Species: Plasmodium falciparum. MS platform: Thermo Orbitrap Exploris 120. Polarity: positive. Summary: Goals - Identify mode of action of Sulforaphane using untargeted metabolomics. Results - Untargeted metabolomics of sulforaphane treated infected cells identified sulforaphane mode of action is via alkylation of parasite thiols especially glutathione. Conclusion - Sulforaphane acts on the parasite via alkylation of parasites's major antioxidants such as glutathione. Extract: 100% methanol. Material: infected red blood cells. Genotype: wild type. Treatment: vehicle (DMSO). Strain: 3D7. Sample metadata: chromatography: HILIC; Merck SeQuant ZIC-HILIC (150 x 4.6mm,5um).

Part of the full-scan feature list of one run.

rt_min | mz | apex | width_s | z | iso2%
11.39 | 535.164 | 6.6e5 | 16 | - | -
11.39 | 441.184 | 4.7e5 | 12 | - | -
11.39 | 760.424 | 4.6e5 | 5 | - | -
11.39 | 359.168 | 4.3e5 | 12 | - | -
11.39 | 340.047 | 3.1e5 | 11 | - | -
11.39 | 746.569 | 2.6e5 | 15 | - | -
11.40 | 186.106 | 1.3e6 | 13 | - | -
11.40 | 409.154 | 6.1e5 | 14 | - | -
11.40 | 146.092 | 5.5e5 | 9 | - | -
11.40 | 130.046 | 5.0e5 | 4 | - | -
11.40 | 202.107 | 3.9e5 | 15 | - | -
11.40 | 241.155 | 2.9e5 | 47 | - | -
11.40 | 157.074 | 2.6e5 | 20 | - | -
11.42 | 148.073 | 1.7e6 | 13 | - | -
11.42 | 715.064 | 1.2e6 | 16 | - | -
11.42 | 717.061 | 8.5e5 | 15 | - | -
11.42 | 212.089 | 5.9e5 | 31 | - | -
11.42 | 340.246 | 4.5e5 | 9 | - | -
11.42 | 111.055 | 4.5e5 | 4 | - | -
11.42 | 245.106 | 4.5e5 | 7 | - | -
11.42 | 517.182 | 3.5e5 | 12 | - | -
11.42 | 179.041 | 3.3e5 | 13 | - | -
11.42 | 626.234 | 2.6e5 | 22 | - | -
11.42 | 177.043 | 2.3e5 | 14 | - | -
11.43 | 117.139 | 9.0e5 | 25 | - | -
11.43 | 338.051 | 4.1e5 | 15 | - | -
11.43 | 759.223 | 3.8e5 | 12 | - | -
11.43 | 679.542 | 3.4e5 | 9 | - | -
11.43 | 131.047 | 3.1e5 | 13 | - | -
11.43 | 171.076 | 3.1e5 | 19 | - | -
11.43 | 519.303 | 2.8e5 | 9 | - | -
11.43 | 198.124 | 2.6e5 | 10 | - | -
11.43 | 168.069 | 2.4e5 | 13 | - | -
11.43 | 790.625 | 2.3e5 | 15 | - | -
11.43 | 252.078 | 2.1e5 | 6 | - | -
11.45 | 711.070 | 1.4e6 | 16 | - | -
11.45 | 300.084 | 9.3e5 | 13 | - | -
11.45 | 272.172 | 7.0e5 | 21 | - | -
11.45 | 229.088 | 6.1e5 | 16 | - | -
11.45 | 130.053 | 5.6e5 | 11 | - | -
11.45 | 446.154 | 5.2e5 | 8 | - | -
11.45 | 130.046 | 4.5e5 | 4 | - | -
11.45 | 340.273 | 3.4e5 | 11 | - | -
11.45 | 124.039 | 3.3e5 | 16 | - | -
11.45 | 439.186 | 3.0e5 | 6 | - | -
11.45 | 215.094 | 2.9e5 | 32 | - | -
11.45 | 245.121 | 2.4e5 | 6 | - | -
11.45 | 782.570 | 2.2e5 | 14 | - | -
11.45 | 679.463 | 2.2e5 | 15 | - | -
11.46 | 147.080 | 2.1e6 | 13 | - | -
11.46 | 239.139 | 1.1e6 | 40 | 1 | -
11.46 | 608.089 | 7.6e5 | 13 | 1 | -
11.46 | 474.202 | 4.8e5 | 9 | - | -
11.46 | 293.146 | 4.3e5 | 12 | - | -
11.46 | 360.160 | 2.5e5 | 7 | - | -
11.46 | 352.125 | 2.4e5 | 12 | - | -
11.46 | 436.158 | 2.3e5 | 9 | - | -
11.48 | 147.084 | 5.6e5 | 6 | - | -
11.48 | 147.067 | 5.5e5 | 10 | - | -
11.48 | 245.107 | 5.4e5 | 8 | - | -
11.48 | 276.119 | 4.1e5 | 11 | - | -
11.48 | 257.149 | 4.0e5 | 30 | - | -
11.48 | 132.054 | 3.6e5 | 15 | - | -
11.48 | 419.208 | 2.2e5 | 12 | - | -
11.48 | 493.094 | 2.2e5 | 7 | - | -
11.49 | 398.325 | 1.7e6 | 61 | - | -
11.49 | 266.220 | 4.0e5 | 34 | - | -
11.49 | 679.481 | 3.5e5 | 10 | - | -
11.49 | 391.183 | 3.1e5 | 9 | - | -
11.49 | 347.025 | 2.5e5 | 10 | - | -
11.49 | 149.083 | 2.4e5 | 13 | - | -
11.51 | 169.058 | 1.3e6 | 14 | - | -
11.51 | 762.246 | 4.4e5 | 14 | - | -
11.51 | 471.113 | 3.7e5 | 8 | - | -
11.51 | 199.108 | 2.8e5 | 30 | - | -
11.51 | 158.096 | 2.2e5 | 16 | - | -
11.51 | 435.332 | 2.2e5 | 13 | - | -
11.53 | 325.043 | 1.1e6 | 12 | - | -
11.53 | 147.073 | 1.1e6 | 6 | - | -
11.53 | 255.134 | 5.8e5 | 14 | - | -
11.53 | 191.040 | 3.3e5 | 11 | - | -
11.53 | 299.258 | 2.9e5 | 54 | - | -
11.53 | 458.080 | 2.8e5 | 8 | - | -
11.54 | 87.044 | 2.1e6 | 4 | - | -
11.54 | 246.110 | 5.0e5 | 13 | - | -
11.54 | 495.124 | 2.5e5 | 5 | - | -
11.54 | 193.134 | 2.4e5 | 43 | - | -
11.54 | 246.181 | 2.4e5 | 5 | - | -
11.56 | 398.827 | 7.8e5 | 55 | - | -
11.56 | 533.202 | 5.5e5 | 12 | - | -
11.56 | 268.086 | 3.4e5 | 20 | - | -
11.57 | 265.886 | 8.1e5 | 15 | - | -
11.57 | 88.039 | 5.2e5 | 14 | - | -
11.57 | 171.100 | 4.8e5 | 15 | - | -
11.57 | 497.337 | 4.1e5 | 45 | - | -
11.57 | 651.146 | 3.0e5 | 20 | - | -
11.57 | 198.149 | 2.6e5 | 60 | - | -
11.59 | 418.205 | 1.2e6 | 13 | - | -
11.59 | 75.613 | 1.1e6 | 49 | - | -
11.59 | 263.053 | 1.1e6 | 11 | - | -
